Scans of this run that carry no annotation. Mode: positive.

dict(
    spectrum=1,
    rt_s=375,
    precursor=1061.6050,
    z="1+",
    m_z=[1061.603, 668.380, 667.386, 610.348, 609.344, 592.330, 591.330, 552.304, 551.302, 534.296, 533.291, 494.263, 493.261, 475.249],
    abundance=[1.00, 0.07, 0.16, 0.17, 0.67, 0.04, 0.14, 0.17, 0.76, 0.08, 0.34, 0.05, 0.23, 0.21]
)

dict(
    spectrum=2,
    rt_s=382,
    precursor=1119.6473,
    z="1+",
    m_z=[1119.648, 667.372, 649.368, 610.343, 609.342, 592.332, 591.333, 552.307, 551.300, 534.291, 533.295, 493.256],
    abundance=[1.00, 0.08, 0.13, 0.20, 0.34, 0.09, 0.23, 0.21, 0.42, 0.08, 0.19, 0.13]
)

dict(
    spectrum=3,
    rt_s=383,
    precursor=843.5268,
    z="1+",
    m_z=[843.726, 843.527, 842.514],
    abundance=[0.04, 1.00, 0.12]
)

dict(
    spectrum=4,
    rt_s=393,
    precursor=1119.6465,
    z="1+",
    m_z=[1119.644, 1093.781, 1079.898, 957.245, 798.659, 757.829, 725.414, 668.384, 667.385, 649.366, 631.834, 610.349, 609.341, 592.333, 591.331, 561.005, 552.307, 551.301, 534.293, 533.289, 502.794, 494.263, 493.260, 475.250, 313.810, 167.068, 141.014, 80.906],
    abundance=[1.00, 0.03, 0.03, 0.03, 0.03, 0.03, 0.05, 0.15, 0.15, 0.03, 0.03, 0.22, 0.42, 0.06, 0.19, 0.03, 0.15, 0.52, 0.03, 0.16, 0.03, 0.05, 0.17, 0.05, 0.03, 0.03, 0.03, 0.03]
)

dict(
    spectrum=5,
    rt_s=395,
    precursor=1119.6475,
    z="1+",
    m_z=[1119.645, 1047.950, 1004.901, 1003.129, 954.469, 668.386, 667.386, 649.367, 610.347, 609.343, 608.330, 592.339, 591.332, 552.309, 551.302, 534.295, 533.292, 494.260, 493.259, 475.250, 425.757, 369.980, 329.235, 308.962, 187.059, 159.099, 150.091, 109.039],
    abundance=[1.00, 0.02, 0.02, 0.03, 0.03, 0.09, 0.22, 0.09, 0.14, 0.48, 0.04, 0.03, 0.17, 0.14, 0.46, 0.06, 0.18, 0.04, 0.17, 0.08, 0.03, 0.02, 0.03, 0.03, 0.03, 0.03, 0.04, 0.02]
)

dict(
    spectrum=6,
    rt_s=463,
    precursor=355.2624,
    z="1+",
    m_z=[355.264, 337.244, 337.216, 337.180, 337.143, 255.210, 245.153, 241.195, 227.141, 213.163, 211.149, 210.148, 199.148, 185.132, 175.147, 173.132, 159.116, 147.116, 145.101, 141.091, 137.095, 133.100, 119.085, 109.101, 107.085, 105.070, 95.085, 81.069],
    abundance=[1.00, 0.05, 0.05, 0.04, 0.04, 0.03, 0.05, 0.03, 0.03, 0.03, 0.03, 0.05, 0.02, 0.03, 0.03, 0.03, 0.03, 0.03, 0.03, 0.03, 0.02, 0.03, 0.02, 0.07, 0.03, 0.02, 0.07, 0.06]
)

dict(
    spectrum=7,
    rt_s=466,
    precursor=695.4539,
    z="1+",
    m_z=[695.453, 184.073],
    abundance=[1.00, 0.01]
)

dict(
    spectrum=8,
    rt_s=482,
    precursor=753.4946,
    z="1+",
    m_z=[753.663, 753.614, 753.494],
    abundance=[0.03, 0.03, 1.00]
)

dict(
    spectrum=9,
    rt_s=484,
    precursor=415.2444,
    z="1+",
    m_z=[397.255],
    abundance=[1.00]
)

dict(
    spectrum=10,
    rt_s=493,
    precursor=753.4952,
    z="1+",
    m_z=[753.494, 752.481],
    abundance=[1.00, 0.07]
)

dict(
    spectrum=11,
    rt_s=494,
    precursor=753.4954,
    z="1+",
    m_z=[753.495, 185.028, 184.072],
    abundance=[1.00, 0.01, 0.01]
)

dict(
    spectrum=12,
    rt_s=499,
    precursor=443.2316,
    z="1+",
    m_z=[443.232, 425.347, 425.303, 413.342, 407.333, 395.330, 340.320, 322.308, 235.168, 217.159, 205.159, 193.158, 175.148, 161.131, 135.116, 109.101, 95.085],
    abundance=[1.00, 0.01, 0.01, 0.01, 0.01, 0.01, 0.09, 0.01, 0.01, 0.01, 0.01, 0.01, 0.01, 0.01, 0.01, 0.01, 0.01]
)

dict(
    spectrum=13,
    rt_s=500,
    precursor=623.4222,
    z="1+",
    m_z=[623.423, 622.420],
    abundance=[1.00, 0.37]
)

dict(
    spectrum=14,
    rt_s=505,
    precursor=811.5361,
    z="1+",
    m_z=[811.536],
    abundance=[1.00]
)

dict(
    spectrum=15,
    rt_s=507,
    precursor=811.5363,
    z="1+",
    m_z=[811.723, 811.664, 811.536],
    abundance=[0.03, 0.03, 1.00]
)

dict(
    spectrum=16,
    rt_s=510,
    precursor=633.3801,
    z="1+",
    m_z=[633.376, 562.363, 561.358, 513.338, 226.745],
    abundance=[1.00, 0.01, 0.29, 0.01, 0.01]
)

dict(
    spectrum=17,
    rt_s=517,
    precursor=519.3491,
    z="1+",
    m_z=[519.351, 430.265, 429.260, 385.270, 337.130, 303.192, 185.077, 184.073],
    abundance=[1.00, 0.01, 0.04, 0.02, 0.01, 0.02, 0.01, 0.03]
)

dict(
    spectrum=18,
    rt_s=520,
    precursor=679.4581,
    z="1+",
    m_z=[679.458],
    abundance=[1.00]
)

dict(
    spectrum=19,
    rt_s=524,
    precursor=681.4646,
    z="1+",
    m_z=[681.609, 681.464, 680.461],
    abundance=[0.03, 1.00, 0.58]
)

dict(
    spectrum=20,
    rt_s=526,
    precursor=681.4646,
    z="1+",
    m_z=[681.464, 680.461],
    abundance=[1.00, 0.80]
)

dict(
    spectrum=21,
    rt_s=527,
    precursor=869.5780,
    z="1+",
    m_z=[869.786, 869.719, 869.577],
    abundance=[0.03, 0.04, 1.00]
)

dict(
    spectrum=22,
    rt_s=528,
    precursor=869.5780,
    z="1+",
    m_z=[869.787, 869.719, 869.577],
    abundance=[0.03, 0.04, 1.00]
)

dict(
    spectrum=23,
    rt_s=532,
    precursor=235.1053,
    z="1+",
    m_z=[235.105, 152.042, 151.039, 111.053],
    abundance=[1.00, 0.03, 0.55, 0.21]
)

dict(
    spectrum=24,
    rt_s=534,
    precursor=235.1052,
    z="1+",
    m_z=[235.105, 152.042, 151.039, 111.053],
    abundance=[1.00, 0.01, 0.46, 0.17]
)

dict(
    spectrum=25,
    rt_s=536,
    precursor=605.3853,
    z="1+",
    m_z=[605.385],
    abundance=[1.00]
)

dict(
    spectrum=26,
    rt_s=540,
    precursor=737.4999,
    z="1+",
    m_z=[737.500],
    abundance=[1.00]
)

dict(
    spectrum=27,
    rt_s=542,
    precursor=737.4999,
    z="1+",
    m_z=[737.500],
    abundance=[1.00]
)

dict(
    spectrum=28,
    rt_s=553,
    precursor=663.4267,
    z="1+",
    m_z=[663.427],
    abundance=[1.00]
)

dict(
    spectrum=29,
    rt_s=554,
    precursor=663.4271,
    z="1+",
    m_z=[663.427],
    abundance=[1.00]
)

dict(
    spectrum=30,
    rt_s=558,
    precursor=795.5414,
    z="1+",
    m_z=[795.541],
    abundance=[1.00]
)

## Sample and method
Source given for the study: environmental samples
Instrument: LTQ Orbitrap Elite
Method: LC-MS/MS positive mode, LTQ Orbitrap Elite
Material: aerosol
Site: Imperial Beach
Setting: coastal air
Latitude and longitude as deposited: 32.58 N, 117.13 W
Project: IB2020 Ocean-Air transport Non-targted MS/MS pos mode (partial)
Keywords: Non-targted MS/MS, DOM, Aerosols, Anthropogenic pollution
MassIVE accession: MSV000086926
